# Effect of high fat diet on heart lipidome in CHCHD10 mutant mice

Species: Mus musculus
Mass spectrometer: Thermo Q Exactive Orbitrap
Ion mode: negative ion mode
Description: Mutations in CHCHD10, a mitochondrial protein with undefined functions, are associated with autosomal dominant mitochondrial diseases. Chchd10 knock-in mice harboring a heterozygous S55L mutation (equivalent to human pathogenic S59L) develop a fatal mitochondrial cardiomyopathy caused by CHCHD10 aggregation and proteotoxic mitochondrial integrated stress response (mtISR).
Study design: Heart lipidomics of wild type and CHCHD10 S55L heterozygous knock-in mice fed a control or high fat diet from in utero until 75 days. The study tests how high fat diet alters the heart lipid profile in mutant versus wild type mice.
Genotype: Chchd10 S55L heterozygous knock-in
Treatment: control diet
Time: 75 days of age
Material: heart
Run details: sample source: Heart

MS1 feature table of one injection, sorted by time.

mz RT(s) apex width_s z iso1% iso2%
843.4770 909 6.9e4 11 - - -
780.4798 910 2.1e5 14 1 45 -
750.5402 910 1.1e5 12 - - -
813.4896 910 1.1e5 15 - - -
765.5765 910 1.0e5 14 - - -
873.4675 910 4.6e4 5 - - -
796.4532 910 4.6e4 9 - - -
795.5180 911 2.6e5 13 1 45 -
893.5566 911 1.4e5 13 - - -
1398.8095 911 1.3e5 13 1 83 41
834.5652 911 9.1e4 14 1 62 -
968.5127 911 6.8e4 6 - - -
848.5455 911 6.4e4 13 1 44 -
926.5921 911 5.1e4 6 - - -
799.4879 911 4.5e4 8 - - -
804.4798 912 3.2e5 10 1 52 -
821.4709 912 1.1e5 9 1 57 -
602.4819 912 6.5e4 16 - - -
1019.5083 912 5.0e4 9 1 89 -
863.5072 912 4.6e4 12 - - -
902.5105 914 4.7e4 8 - - -
900.5760 915 1.8e5 23 1 70 -
979.5244 915 1.3e5 22 - - -
1568.0676 915 1.2e5 14 1 86 -
1518.0518 915 9.6e4 9 1 129 62
1042.4805 915 8.5e4 15 - - -
954.5051 915 6.3e4 21 - - -
1541.0591 915 5.3e4 5 - - -
1092.4918 915 5.3e4 14 - - -
847.5481 915 4.8e4 7 - - -
971.4929 916 8.2e4 17 - - -
744.4972 916 7.9e4 9 - - -
1046.4955 916 6.4e4 19 - - -
1026.5094 916 5.7e4 22 - - -
823.5500 917 5.2e5 12 - - -
897.5541 917 4.3e5 15 - - -
911.5351 917 4.2e5 19 1 55 -
956.5177 917 3.8e5 16 1 56 -
886.5165 917 1.5e5 13 1 58 -
976.4903 917 1.1e5 15 1 60 -
967.6385 917 1.1e5 5 - - -
1013.4928 917 1.1e5 19 1 83 -
941.5414 917 8.8e4 8 1 84 -
946.5176 917 7.9e4 16 1 50 -
289.0559 917 5.5e4 19 - - -
878.5295 918 2.5e5 19 1 57 -
797.5333 918 2.3e5 15 1 66 9
858.5654 918 1.5e5 13 - - -
1030.5236 918 1.3e5 23 1 86 56
969.4943 918 6.7e4 21 - - -
827.1935 918 4.8e4 9 - - -
766.5373 919 4.3e5 14 1 70 15
206.8927 919 8.4e4 14 - - -
820.5123 921 4.7e5 15 - - -
974.4896 921 1.8e5 16 1 59 -
206.6422 921 1.5e5 14 2 18 -
1024.5043 921 1.5e5 20 1 63 -
972.4929 921 8.7e4 15 - - -
271.0455 921 8.4e4 9 - - -
1043.4803 921 7.1e4 12 - - -
871.5887 921 5.3e4 12 - - -
206.5199 921 4.2e4 8 - - -
910.5190 922 3.2e5 16 - - -
928.5257 922 2.1e5 16 - - -
913.5407 922 1.8e5 20 1 41 -
828.4808 923 1.4e5 16 - - -
233.1544 923 1.2e5 143 - - -
978.5076 923 1.2e5 22 - - -
790.5400 923 8.8e4 13 1 60 -
991.4845 923 6.0e4 10 - - -
869.5684 923 5.7e4 8 - - -
721.5017 923 5.3e4 12 - - -
761.4958 924 2.4e5 13 - - -
1583.1062 924 7.2e4 10 1 79 -
968.6425 924 6.6e4 13 - - -
995.5058 925 7.5e4 10 1 81 -
846.5605 925 6.9e4 16 - - -
870.5852 925 6.4e4 17 - - -
242.1756 925 5.7e4 15 - - -
632.9383 925 4.4e4 9 - - -
927.5211 926 3.0e5 16 - - -
1527.0633 926 2.5e5 8 1 77 43
812.5465 926 2.2e5 10 1 51 25
952.5047 926 8.9e4 17 - - -
973.4985 926 8.8e4 22 - - -
803.5542 926 8.5e4 9 - - -
929.5302 926 7.0e4 10 - - -
232.9310 926 5.9e4 31 - - -
1041.4897 926 5.1e4 13 - - -
759.5656 926 4.8e4 10 - - -
686.4764 928 2.9e5 13 1 56 14
869.5338 928 1.1e5 12 - - -
875.4596 928 8.2e4 12 1 60 -
959.5241 928 7.3e4 16 - - -
880.5338 928 7.2e4 9 - - -
836.5260 928 7.1e4 13 1 57 -
1492.0120 928 6.8e4 6 - - -
981.5275 928 5.8e4 8 - - -
989.4915 928 5.5e4 5 - - -
886.4321 928 5.3e4 10 - - -
